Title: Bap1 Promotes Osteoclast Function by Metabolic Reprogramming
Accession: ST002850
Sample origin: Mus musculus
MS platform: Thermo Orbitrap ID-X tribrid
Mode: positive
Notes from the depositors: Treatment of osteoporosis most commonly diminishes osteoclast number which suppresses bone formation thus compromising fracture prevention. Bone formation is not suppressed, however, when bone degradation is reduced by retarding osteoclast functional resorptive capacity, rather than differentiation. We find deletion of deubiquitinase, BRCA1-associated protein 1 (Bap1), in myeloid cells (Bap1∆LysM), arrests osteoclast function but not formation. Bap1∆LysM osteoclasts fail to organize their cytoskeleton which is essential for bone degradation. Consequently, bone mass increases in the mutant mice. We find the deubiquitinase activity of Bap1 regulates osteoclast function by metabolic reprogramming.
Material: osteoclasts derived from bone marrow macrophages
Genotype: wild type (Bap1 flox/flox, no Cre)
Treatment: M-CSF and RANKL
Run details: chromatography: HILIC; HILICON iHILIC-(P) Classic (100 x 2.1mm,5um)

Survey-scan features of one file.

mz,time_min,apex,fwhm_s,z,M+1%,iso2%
95.024,4.27,5.6e4,10,-,-,-
447.191,4.27,4.6e4,7,-,-,-
388.183,4.27,3.9e4,10,-,-,-
419.244,4.27,3.9e4,30,-,-,-
455.181,4.27,3.7e4,16,-,-,-
646.334,4.27,3.5e4,14,-,-,-
150.063,4.27,3.1e4,7,-,-,-
464.287,4.27,2.8e4,32,-,-,-
87.026,4.27,2.7e4,7,-,-,-
174.124,4.27,2.6e4,9,-,-,-
94.040,4.27,2.5e4,7,-,-,-
245.150,4.27,2.4e4,19,-,-,-
601.335,4.27,2.3e4,16,-,-,-
460.240,4.27,2.2e4,21,-,-,-
409.172,4.27,2.1e4,11,-,-,-
445.204,4.27,2.1e4,9,-,-,-
298.097,4.27,1.9e4,34,-,-,-
474.282,4.27,1.5e4,7,-,-,-
170.118,4.30,5.9e4,19,-,-,-
113.048,4.30,4.6e4,11,-,-,-
344.156,4.30,4.6e4,7,-,-,-
405.198,4.30,4.4e4,10,-,-,-
455.233,4.30,4.0e4,12,-,-,-
522.274,4.30,3.1e4,9,-,-,-
480.252,4.30,3.1e4,7,-,-,-
348.067,4.30,2.9e4,12,-,-,-
335.156,4.30,2.7e4,18,-,-,-
488.274,4.30,2.3e4,11,-,-,-
359.229,4.30,2.3e4,14,-,-,-
97.065,4.30,2.2e4,51,-,-,-
472.287,4.30,2.0e4,21,-,-,-
772.429,4.30,1.9e4,9,-,-,-
239.139,4.30,1.8e4,51,-,-,-
421.219,4.30,1.7e4,23,-,-,-
74.060,4.30,1.6e4,22,-,-,-
168.077,4.30,1.0e4,23,-,-,-
104.071,4.33,1.8e5,21,-,-,-
163.071,4.33,1.6e5,7,-,-,-
150.057,4.33,1.5e5,17,-,-,-
375.187,4.33,9.9e4,11,-,-,-
284.135,4.33,8.9e4,11,-,-,-
939.984,4.33,7.6e4,9,2,72,-
585.361,4.33,5.4e4,9,-,-,-
393.213,4.33,4.2e4,12,-,-,-
555.278,4.33,3.3e4,9,-,-,-
520.277,4.33,2.8e4,18,-,-,-
531.314,4.33,2.3e4,7,-,-,-
334.161,4.33,2.0e4,11,-,-,-
111.055,4.33,1.6e4,23,-,-,-
336.202,4.33,1.5e4,23,-,-,-
603.371,4.36,2.0e5,7,1,22,-
114.066,4.36,1.2e5,88,-,-,-
129.102,4.36,1.0e5,14,-,-,-
302.219,4.36,8.5e4,12,-,-,-
464.262,4.36,6.2e4,11,-,-,-
531.350,4.36,6.0e4,16,-,-,-
631.377,4.36,5.7e4,9,-,-,-
431.244,4.36,5.7e4,12,-,-,-
733.901,4.36,5.1e4,11,2,76,-
706.414,4.36,4.8e4,12,1,26,-
375.260,4.36,4.4e4,9,-,-,-
597.307,4.36,3.4e4,9,-,-,-
400.244,4.36,2.7e4,30,-,-,-
314.146,4.36,2.6e4,14,-,-,-
445.240,4.36,2.5e4,9,-,-,-
786.907,4.36,2.2e4,19,-,-,-
450.259,4.36,1.9e4,12,-,-,-
522.303,4.36,1.9e4,26,-,-,-
278.184,4.36,1.8e4,16,-,-,-
302.207,4.36,1.7e4,9,-,-,-
169.097,4.36,1.5e4,65,-,-,-
244.191,4.36,1.4e4,23,-,-,-
402.247,4.36,1.4e4,9,-,-,-
203.086,4.36,1.2e4,38,-,-,-
498.340,4.39,1.1e5,14,1,22,-
194.085,4.39,7.4e4,19,-,-,-
472.324,4.39,7.3e4,21,1,22,-
444.318,4.39,5.8e4,23,-,-,-
403.266,4.39,4.2e4,11,-,-,-
264.652,4.39,3.9e4,19,-,-,-
378.133,4.39,3.6e4,9,-,-,-
557.365,4.39,3.5e4,14,-,-,-
557.320,4.39,3.3e4,12,-,-,-
478.302,4.39,3.0e4,16,-,-,-
530.257,4.39,2.8e4,9,-,-,-
190.107,4.39,2.8e4,42,-,-,-
310.176,4.39,2.4e4,19,-,-,-
407.724,4.39,2.3e4,11,-,-,-
580.825,4.39,1.9e4,11,-,-,-
548.286,4.39,1.7e4,9,-,-,-
121.101,4.39,1.5e4,28,-,-,-
220.118,4.39,1.3e4,14,-,-,-
169.086,4.39,9.6e3,14,-,-,-
118.065,4.42,1.8e5,11,-,-,-
144.081,4.42,1.4e5,11,-,-,-
502.298,4.42,7.9e4,12,-,-,-
159.092,4.42,7.7e4,11,-,-,-
555.325,4.42,7.7e4,11,-,-,-
249.674,4.42,7.6e4,12,-,-,-
403.255,4.42,6.6e4,18,1,18,-
170.060,4.42,6.0e4,11,-,-,-
132.081,4.42,4.7e4,9,-,-,-
470.334,4.42,4.2e4,12,-,-,-
279.163,4.42,4.1e4,12,2,54,-
271.189,4.42,4.0e4,11,-,-,-
226.180,4.42,3.0e4,16,-,-,-
666.346,4.42,2.5e4,12,-,-,-
265.171,4.42,2.4e4,9,-,-,-
332.157,4.42,2.1e4,9,-,-,-
222.149,4.42,1.9e4,75,-,-,-
579.296,4.45,1.0e5,11,1,28,-
123.080,4.45,7.9e4,103,-,-,-
305.146,4.45,5.4e4,9,-,-,-
501.339,4.45,4.7e4,12,-,-,-
488.308,4.45,4.5e4,12,-,-,-
275.160,4.45,4.3e4,11,-,-,-
229.658,4.45,4.1e4,12,2,43,-
591.815,4.45,4.0e4,11,2,72,-
484.324,4.45,3.7e4,11,-,-,-
812.414,4.45,2.8e4,9,-,-,-
274.212,4.45,2.4e4,7,-,-,-
510.249,4.45,2.2e4,7,-,-,-
549.314,4.45,2.1e4,14,-,-,-
529.334,4.45,2.1e4,12,-,-,-
151.096,4.45,2.1e4,27,-,-,-
270.110,4.45,2.0e4,7,-,-,-
215.139,4.45,1.9e4,39,-,-,-
573.336,4.45,1.7e4,19,-,-,-
258.169,4.45,1.6e4,9,-,-,-
126.066,4.45,1.5e4,54,-,-,-
272.172,4.45,1.2e4,16,-,-,-
127.087,4.45,1.2e4,28,-,-,-
194.118,4.45,1.2e4,26,-,-,-
585.372,4.45,1.2e4,26,-,-,-
188.128,4.45,1.1e4,14,-,-,-
212.100,4.45,9.1e3,12,-,-,-
433.114,4.48,1.4e5,9,1,17,-
559.356,4.48,1.3e5,16,1,23,-
204.098,4.48,1.1e5,11,-,-,-
405.228,4.48,5.8e4,11,-,-,-
187.071,4.48,5.6e4,7,-,-,-
430.157,4.48,5.2e4,9,-,-,-
488.319,4.48,5.0e4,21,-,-,-
318.166,4.48,4.9e4,11,-,-,-
485.251,4.48,4.7e4,11,1,32,-
186.087,4.48,4.6e4,9,-,-,-
494.297,4.48,4.5e4,16,-,-,-
301.151,4.48,3.8e4,9,-,-,-
573.146,4.48,3.8e4,9,-,-,-
377.222,4.48,3.4e4,16,-,-,-
621.263,4.48,3.0e4,11,-,-,-
626.362,4.48,2.8e4,11,-,-,-
234.077,4.48,2.6e4,21,-,-,-
751.902,4.48,2.4e4,9,2,63,-
120.102,4.48,2.0e4,7,-,-,-
520.804,4.48,1.9e4,12,-,-,-
515.330,4.48,1.9e4,30,-,-,-
612.383,4.48,1.9e4,14,-,-,-
417.209,4.48,1.7e4,19,-,-,-
174.077,4.48,1.6e4,16,-,-,-
577.334,4.48,1.4e4,16,-,-,-
545.329,4.48,1.4e4,16,-,-,-
359.240,4.51,1.2e5,12,1,10,-
133.061,4.51,1.1e5,9,-,-,-
388.128,4.51,7.6e4,9,-,-,-
204.134,4.51,7.2e4,14,-,-,-
577.812,4.51,6.7e4,11,2,48,-
385.245,4.51,6.7e4,9,-,-,-
541.346,4.51,6.0e4,14,-,-,-
678.877,4.51,5.1e4,9,2,89,-
148.097,4.51,5.0e4,11,-,-,-
487.288,4.51,4.7e4,11,-,-,-
306.049,4.51,4.4e4,7,-,-,-
457.244,4.51,4.2e4,12,-,-,-
867.478,4.51,4.0e4,7,2,123,-
415.212,4.51,4.0e4,19,-,-,-
351.690,4.51,3.9e4,12,-,-,-
279.101,4.51,2.9e4,9,-,-,-
418.193,4.51,2.8e4,9,-,-,-
575.294,4.51,2.7e4,9,-,-,-
233.915,4.51,2.5e4,19,-,-,-
202.217,4.51,2.4e4,11,-,-,-
306.695,4.51,2.3e4,11,-,-,-
166.072,4.51,2.3e4,9,-,-,-
111.067,4.51,2.2e4,16,-,-,-
195.123,4.51,2.2e4,85,-,-,-
739.856,4.51,2.2e4,12,-,-,-
76.039,4.51,2.2e4,7,-,-,-
159.113,4.51,1.8e4,23,-,-,-
644.348,4.51,1.7e4,19,-,-,-
782.569,4.51,1.6e4,16,-,-,-
113.071,4.51,1.4e4,16,-,-,-
99.044,4.51,1.4e4,30,-,-,-
808.585,4.51,1.3e4,16,-,-,-
234.108,4.54,2.0e5,11,-,-,-
98.984,4.54,1.6e5,9,-,-,-
198.089,4.54,1.4e5,11,-,-,-
194.085,4.54,7.8e4,12,-,-,-
269.040,4.54,5.7e4,7,-,-,-
173.021,4.54,4.9e4,7,-,-,-
632.377,4.54,4.7e4,16,1,41,-
432.751,4.54,4.2e4,9,-,-,-
132.066,4.54,3.6e4,11,-,-,-
316.681,4.54,3.1e4,11,-,-,-
228.196,4.54,2.9e4,91,-,-,-
632.355,4.54,2.7e4,7,-,-,-
775.722,4.54,2.6e4,9,3,124,-
424.771,4.54,2.3e4,9,-,-,-
431.214,4.54,2.2e4,19,-,-,-
474.230,4.54,2.0e4,7,-,-,-
452.270,4.54,2.0e4,11,-,-,-
527.355,4.54,1.7e4,30,-,-,-
545.312,4.54,1.5e4,12,-,-,-
362.167,4.54,1.4e4,9,-,-,-
502.281,4.54,1.4e4,12,-,-,-
270.120,4.57,1.1e5,12,-,-,-
364.137,4.57,4.3e4,7,-,-,-
130.086,4.57,2.2e4,21,-,-,-
456.281,4.57,1.7e4,11,-,-,-
422.159,4.57,1.6e4,18,-,-,-
539.780,4.57,1.6e4,9,-,-,-
650.333,4.57,1.4e4,9,-,-,-
707.389,4.60,8.7e4,11,2,59,-
402.271,4.60,4.7e4,14,-,-,-
715.435,4.60,4.4e4,11,-,-,-
416.250,4.60,4.0e4,9,-,-,-
199.083,4.60,3.1e4,5,-,-,-
478.278,4.60,2.4e4,11,-,-,-
217.082,4.60,1.9e4,12,-,-,-
291.130,4.60,1.9e4,9,-,-,-
404.149,4.60,1.5e4,18,-,-,-
689.382,4.60,1.2e4,12,-,-,-
118.081,4.60,1.1e4,9,-,-,-
460.288,4.63,8.6e4,11,-,-,-
440.143,4.63,8.1e4,7,-,-,-
341.157,4.63,6.8e4,11,-,-,-
160.097,4.63,6.2e4,12,-,-,-
715.399,4.63,6.0e4,14,-,-,-
555.361,4.63,5.9e4,11,-,-,-
387.235,4.63,5.6e4,11,-,-,-
451.266,4.63,5.6e4,14,-,-,-
446.225,4.63,5.5e4,12,-,-,-
407.240,4.63,4.8e4,11,-,-,-
288.192,4.63,4.6e4,11,-,-,-
423.260,4.63,4.6e4,12,1,41,-
416.264,4.63,3.9e4,11,2,53,-
119.083,4.63,3.6e4,7,-,-,-
241.204,4.63,3.5e4,23,-,-,-
778.872,4.63,3.4e4,9,2,139,-
637.850,4.63,3.3e4,7,-,-,-
106.053,4.63,2.8e4,39,-,-,-
500.297,4.63,2.8e4,9,-,-,-
511.233,4.63,2.6e4,7,-,-,-
534.268,4.63,2.6e4,12,-,-,-
316.198,4.63,2.6e4,11,-,-,-
513.339,4.63,2.5e4,11,-,-,-
126.055,4.63,2.5e4,27,-,-,-
459.221,4.63,2.4e4,11,-,-,-
359.229,4.63,2.3e4,21,-,-,-
528.788,4.63,2.3e4,11,-,-,-
637.349,4.63,2.3e4,11,-,-,-
424.254,4.63,2.3e4,11,-,-,-
715.900,4.63,2.2e4,16,-,-,-
529.310,4.63,2.0e4,9,-,-,-
111.080,4.63,1.7e4,21,-,-,-
694.375,4.63,1.6e4,9,-,-,-
462.274,4.63,1.5e4,16,-,-,-
117.066,4.63,1.3e4,18,-,-,-
569.309,4.63,1.1e4,7,-,-,-
123.067,4.63,1.0e4,16,-,-,-
393.225,4.66,1.6e5,11,1,21,-
583.309,4.66,7.0e4,11,1,33,-
323.064,4.66,6.9e4,11,-,-,-
642.849,4.66,6.6e4,7,2,90,-
528.296,4.66,6.3e4,14,1,31,-
331.234,4.66,5.6e4,9,-,-,-
395.253,4.66,3.6e4,14,2,68,-
200.237,4.66,2.8e4,14,-,-,-
528.314,4.66,2.6e4,7,-,-,-
448.257,4.66,2.3e4,26,-,-,-
221.113,4.66,2.0e4,11,-,-,-
207.076,4.66,1.9e4,11,-,-,-
495.607,4.66,1.5e4,9,-,-,-
322.176,4.66,1.4e4,9,-,-,-
522.268,4.66,1.3e4,11,-,-,-
406.244,4.66,1.1e4,7,-,-,-
275.135,4.69,6.9e4,11,-,-,-
848.389,4.69,6.6e4,11,1,45,-
755.964,4.69,3.7e4,9,2,92,-
846.468,4.69,3.2e4,7,-,-,-
240.109,4.69,3.0e4,12,-,-,-
509.780,4.69,1.9e4,7,-,-,-
645.393,4.69,1.8e4,9,-,-,-
266.234,4.69,1.3e4,12,-,-,-
319.703,4.69,1.3e4,11,-,-,-
359.102,4.72,1.6e5,11,-,-,-
413.203,4.72,1.2e5,14,1,20,-
423.738,4.72,1.1e5,9,2,42,-
555.277,4.72,7.9e4,14,1,21,-
203.139,4.72,7.3e4,19,-,-,-
116.074,4.72,5.9e4,12,-,-,-
499.226,4.72,5.7e4,11,-,-,-
274.212,4.72,3.8e4,11,-,-,-
116.066,4.72,3.2e4,9,-,-,-
438.127,4.72,2.3e4,9,-,-,-
575.322,4.72,1.9e4,7,-,-,-
355.187,4.72,1.8e4,7,-,-,-
496.288,4.72,1.7e4,9,-,-,-
98.060,4.72,1.2e4,11,-,-,-
152.056,4.75,1.8e5,11,-,-,-
373.256,4.75,1.5e5,14,1,15,-
345.250,4.75,1.3e5,12,1,18,-
416.287,4.75,7.7e4,14,-,-,-
219.019,4.75,6.0e4,9,-,-,-
238.165,4.75,4.0e4,9,-,-,-
444.293,4.75,3.8e4,30,-,-,-
456.318,4.75,3.4e4,11,-,-,-
517.335,4.75,3.3e4,19,-,-,-
529.346,4.75,3.1e4,30,-,-,-
261.119,4.75,2.9e4,12,-,-,-
221.017,4.75,2.6e4,11,-,-,-
422.238,4.75,2.5e4,12,-,-,-
327.158,4.75,2.1e4,12,-,-,-
543.350,4.75,1.6e4,12,-,-,-
436.254,4.75,1.5e4,21,-,-,-
203.086,4.75,1.4e4,9,-,-,-
116.073,4.78,1.4e5,16,-,-,-
553.298,4.78,7.1e4,11,1,18,-
474.303,4.78,6.2e4,14,1,32,-
446.297,4.78,5.9e4,14,-,-,-
917.524,4.78,5.7e4,11,2,93,-
117.068,4.78,5.3e4,11,-,-,-
599.843,4.78,3.8e4,7,-,-,-
419.207,4.78,3.6e4,11,-,-,-
421.223,4.78,2.8e4,18,-,-,-
500.246,4.78,2.4e4,9,-,-,-
121.966,4.78,2.2e4,21,-,-,-
68.049,4.78,2.0e4,12,-,-,-
113.071,4.78,1.4e4,17,-,-,-
100.076,4.81,6.9e4,17,-,-,-
116.074,4.81,6.0e4,14,-,-,-
612.018,4.81,3.8e4,9,3,144,-
365.218,4.81,2.7e4,9,-,-,-
308.184,4.81,2.3e4,18,-,-,-
625.840,4.81,1.3e4,7,-,-,-
348.170,4.83,1.8e5,10,1,13,-
146.081,4.83,1.7e5,10,-,-,-
786.164,4.83,1.4e5,10,1,28,-
343.161,4.83,8.9e4,10,-,-,-
430.266,4.83,8.7e4,12,-,-,-
805.912,4.83,7.4e4,9,2,49,-
409.748,4.83,5.9e4,10,2,35,-
178.071,4.83,5.3e4,12,-,-,-
487.324,4.83,5.0e4,12,-,-,-
346.198,4.83,4.8e4,12,-,-,-
637.804,4.83,4.2e4,21,2,53,-
476.235,4.83,4.2e4,12,-,-,-
740.770,4.83,4.1e4,10,-,-,-
231.145,4.83,3.2e4,7,-,-,-
128.071,4.83,2.3e4,14,-,-,-
141.114,4.83,2.2e4,14,-,-,-
187.108,4.83,1.7e4,16,-,-,-
116.107,4.83,1.1e4,18,-,-,-
425.177,4.86,1.7e5,12,1,18,-
306.081,4.86,1.5e5,12,-,-,-
594.806,4.86,7.0e4,9,2,68,-
152.053,4.86,6.0e4,10,-,-,-
152.061,4.86,5.9e4,9,-,-,-
429.763,4.86,5.6e4,12,-,-,-
389.239,4.86,4.9e4,10,-,-,-
729.893,4.86,4.8e4,12,2,105,-
741.170,4.86,4.5e4,9,-,-,-
615.187,4.86,3.7e4,12,-,-,-
127.073,4.86,3.6e4,47,-,-,-
262.669,4.86,3.3e4,5,-,-,-
110.035,4.86,3.3e4,12,-,-,-
156.102,4.86,2.9e4,7,-,-,-
406.157,4.86,2.8e4,9,-,-,-
70.066,4.86,2.8e4,9,-,-,-
472.276,4.86,2.7e4,24,-,-,-
196.133,4.86,2.2e4,75,-,-,-
109.076,4.86,1.9e4,44,-,-,-
102.128,4.89,1.7e5,65,-,-,-
153.054,4.89,1.1e5,12,-,-,-
135.030,4.89,1.1e5,10,-,-,-
285.096,4.89,9.5e4,10,-,-,-
152.060,4.89,8.9e4,10,-,-,-
318.203,4.89,8.7e4,12,2,32,-
338.184,4.89,6.6e4,10,-,-,-
443.214,4.89,6.5e4,9,-,-,-
437.215,4.89,4.8e4,12,-,-,-
232.082,4.89,4.8e4,12,-,-,-
419.240,4.89,4.5e4,12,-,-,-
327.700,4.89,4.5e4,10,-,-,-
264.108,4.89,4.1e4,7,-,-,-
585.318,4.89,3.1e4,12,-,-,-
427.192,4.89,2.7e4,12,-,-,-
442.266,4.89,2.4e4,12,-,-,-
300.088,4.89,1.9e4,14,-,-,-
446.261,4.89,1.4e4,10,-,-,-
